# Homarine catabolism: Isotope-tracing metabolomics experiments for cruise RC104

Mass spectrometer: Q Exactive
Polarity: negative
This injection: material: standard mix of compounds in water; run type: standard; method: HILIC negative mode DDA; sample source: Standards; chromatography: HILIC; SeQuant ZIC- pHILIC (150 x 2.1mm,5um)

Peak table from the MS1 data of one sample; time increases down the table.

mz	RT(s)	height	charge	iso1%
243.0996	1222	1.4e4	-	-
182.0464	1222	1.2e4	-	-
69.0081	1224	5.2e4	-	-
151.0503	1224	4.1e4	-	-
184.0621	1224	3.3e4	-	-
204.0883	1224	3.1e4	-	-
158.0350	1224	2.5e4	-	-
153.0295	1224	2.4e4	-	-
97.0030	1224	2.2e4	-	-
72.9918	1224	2.2e4	-	-
217.0724	1224	2.2e4	-	-
169.0510	1224	2.1e4	-	-
190.0614	1224	2.1e4	-	-
134.0461	1224	2.0e4	-	-
127.0137	1224	2.0e4	-	-
219.0882	1224	1.9e4	-	-
232.0833	1224	1.8e4	-	-
180.0405	1224	1.7e4	-	-
96.0190	1224	1.6e4	-	-
242.1043	1224	1.6e4	-	-
143.0451	1224	1.6e4	-	-
212.1232	1224	1.5e4	-	-
139.0138	1224	1.5e4	-	-
112.9980	1224	1.5e4	-	-
221.1540	1224	1.4e4	-	-
149.0822	1224	1.4e4	-	-
218.1043	1224	1.3e4	-	-
164.0568	1224	1.3e4	-	-
124.0140	1224	1.3e4	-	-
103.0289	1224	1.3e4	-	-
163.0504	1224	1.1e4	-	-
61.0359	1225	3.7e4	-	-
141.0658	1225	2.1e4	-	-
228.9274	1225	1.6e4	-	-
286.8880	1225	1.4e4	-	-
92.0129	1225	1.4e4	-	-
234.0993	1225	1.2e4	-	-
83.0319	1225	1.1e4	-	-
239.1045	1225	1.1e4	-	-
211.0731	1226	1.7e4	-	-
241.0838	1226	1.5e4	-	-
153.0659	1226	1.1e4	-	-
212.2372	1227	2.4e4	-	-
232.9238	1227	1.7e4	-	-
298.9030	1227	1.5e4	-	-
211.2795	1229	4.0e4	-	-
61.0025	1229	1.7e4	-	-
126.0661	1229	1.1e4	-	-
61.0138	1230	1.9e4	-	-
230.9669	1230	1.7e4	-	-
194.9604	1231	1.4e4	-	-
182.9547	1233	1.4e4	-	-
157.0107	1233	1.3e4	-	-
88.0027	1233	1.3e4	-	-
190.9514	1233	1.2e4	-	-
212.1313	1234	3.4e4	-	-
76.9811	1234	1.6e4	-	-
114.9850	1234	1.3e4	-	-
143.0451	1235	1.0e4	-	-
211.2799	1238	3.8e4	-	-
61.0361	1238	3.5e4	-	-
123.0664	1238	1.5e4	-	-
73.0156	1238	1.4e4	-	-
71.0125	1238	1.2e4	-	-
139.0138	1238	1.1e4	-	-
121.0031	1238	1.1e4	-	-
148.0617	1239	1.7e4	-	-
93.0274	1239	1.5e4	-	-
108.0320	1239	1.2e4	-	-
196.0621	1241	2.0e4	-	-
235.1209	1241	1.8e4	-	-
185.0461	1241	1.6e4	-	-
82.0478	1241	1.3e4	-	-
332.9033	1241	1.1e4	-	-
226.0727	1242	1.6e4	-	-
212.0268	1242	1.4e4	-	-
131.0432	1242	1.2e4	-	-
112.9980	1243	1.7e4	-	-
124.0392	1243	1.3e4	-	-
165.0660	1243	1.2e4	-	-
115.0049	1243	1.2e4	-	-
244.0836	1243	1.2e4	-	-
217.0725	1244	2.2e4	-	-
199.0730	1244	1.5e4	-	-
194.0563	1244	1.4e4	-	-
168.0769	1246	1.8e4	-	-
270.9533	1246	1.3e4	-	-
153.0659	1246	1.2e4	-	-
178.0725	1246	1.2e4	-	-
121.0283	1247	4.6e4	-	-
114.9851	1247	1.7e4	-	-
122.0235	1247	1.6e4	-	-
157.0103	1247	1.2e4	-	-
99.0075	1247	1.2e4	-	-
152.0819	1247	1.1e4	-	-
245.9135	1249	1.9e4	-	-
124.0140	1249	1.3e4	-	-
258.9477	1249	1.2e4	-	-
123.0188	1250	5.7e4	-	-
115.0136	1250	3.4e4	-	-
168.0405	1250	2.3e4	-	-
115.0289	1250	2.2e4	-	-
143.0451	1250	1.7e4	-	-
164.0568	1250	1.6e4	-	-
83.0319	1250	1.6e4	-	-
126.0185	1250	1.4e4	-	-
151.0696	1250	1.3e4	-	-
96.0316	1250	1.2e4	-	-
172.0700	1250	1.1e4	-	-
112.0139	1250	1.1e4	-	-
94.0033	1251	6.0e4	-	-
208.9405	1251	3.7e4	-	-
128.0341	1251	2.8e4	-	-
106.0479	1251	2.0e4	-	-
96.0190	1251	1.9e4	-	-
88.0027	1251	1.9e4	-	-
135.0382	1251	1.8e4	-	-
292.9232	1251	1.8e4	-	-
136.0141	1251	1.7e4	-	-
169.0510	1251	1.6e4	-	-
221.1541	1251	1.6e4	-	-
186.0666	1251	1.4e4	-	-
80.0241	1251	1.4e4	-	-
147.0189	1251	1.2e4	-	-
181.0724	1251	1.2e4	-	-
338.8957	1253	1.7e4	-	-
112.0027	1253	1.6e4	-	-
212.0175	1254	3.3e4	-	-
92.9742	1254	1.1e4	-	-
230.9669	1256	1.7e4	-	-
108.0320	1256	1.6e4	-	-
322.9182	1256	1.3e4	-	-
211.0620	1256	1.3e4	-	-
117.0909	1256	1.1e4	-	-
274.9216	1257	1.4e4	-	-
93.0275	1257	1.1e4	-	-
211.2799	1258	4.3e4	-	-
243.0996	1258	1.6e4	-	-
185.0461	1258	1.1e4	-	-
214.9330	1259	3.6e4	-	-
61.0268	1259	1.4e4	-	-
61.9980	1262	2.8e4	-	-
61.0051	1262	1.4e4	-	-
241.0839	1262	1.4e4	-	-
273.9247	1262	1.4e4	-	-
194.9605	1263	1.3e4	-	-
139.0138	1263	1.3e4	-	-
211.9171	1263	1.3e4	-	-
157.0109	1264	1.5e4	-	-
272.9485	1264	1.1e4	-	-
276.9456	1264	1.1e4	-	-
228.9275	1266	1.2e4	-	-
207.0883	1267	1.8e4	-	-
268.9645	1267	1.6e4	-	-
292.9232	1267	1.5e4	-	-
298.9031	1267	1.3e4	-	-
112.0027	1269	1.6e4	-	-
220.0834	1269	1.6e4	-	-
124.0140	1269	1.5e4	-	-
167.0452	1269	1.2e4	-	-
132.0192	1270	3.4e4	-	-
92.9660	1270	1.6e4	-	-
73.0156	1270	1.6e4	-	-
96.0441	1271	1.9e4	-	-
82.0478	1271	1.4e4	-	-
63.9912	1271	1.1e4	-	-
194.9605	1271	1.0e4	-	-
181.0722	1272	1.7e4	-	-
250.9061	1272	1.4e4	-	-
163.0696	1272	1.4e4	-	-
115.0039	1272	1.2e4	-	-
228.9396	1273	1.7e4	-	-
220.9160	1273	1.1e4	-	-
61.0166	1275	6.8e4	-	-
180.0405	1275	1.8e4	-	-
92.0129	1275	1.7e4	-	-
189.0410	1275	1.3e4	-	-
149.0823	1275	1.0e4	-	-
225.0887	1276	2.4e4	-	-
200.9565	1276	1.9e4	-	-
194.9639	1276	1.6e4	-	-
268.9205	1276	1.2e4	-	-
94.0034	1278	5.6e4	-	-
212.1323	1278	2.9e4	-	-
143.0352	1278	2.1e4	-	-
143.0451	1278	1.7e4	-	-
96.0190	1278	1.7e4	-	-
146.0964	1278	1.4e4	-	-
108.0320	1278	1.4e4	-	-
178.0724	1278	1.3e4	-	-
61.0094	1279	1.2e4	-	-
61.9980	1280	2.6e4	-	-
160.0699	1280	1.8e4	-	-
211.0618	1280	1.6e4	-	-
185.0461	1280	1.5e4	-	-
221.0675	1280	1.5e4	-	-
121.0031	1280	1.4e4	-	-
245.9135	1280	1.3e4	-	-
167.0452	1280	1.3e4	-	-
153.0659	1282	1.8e4	-	-
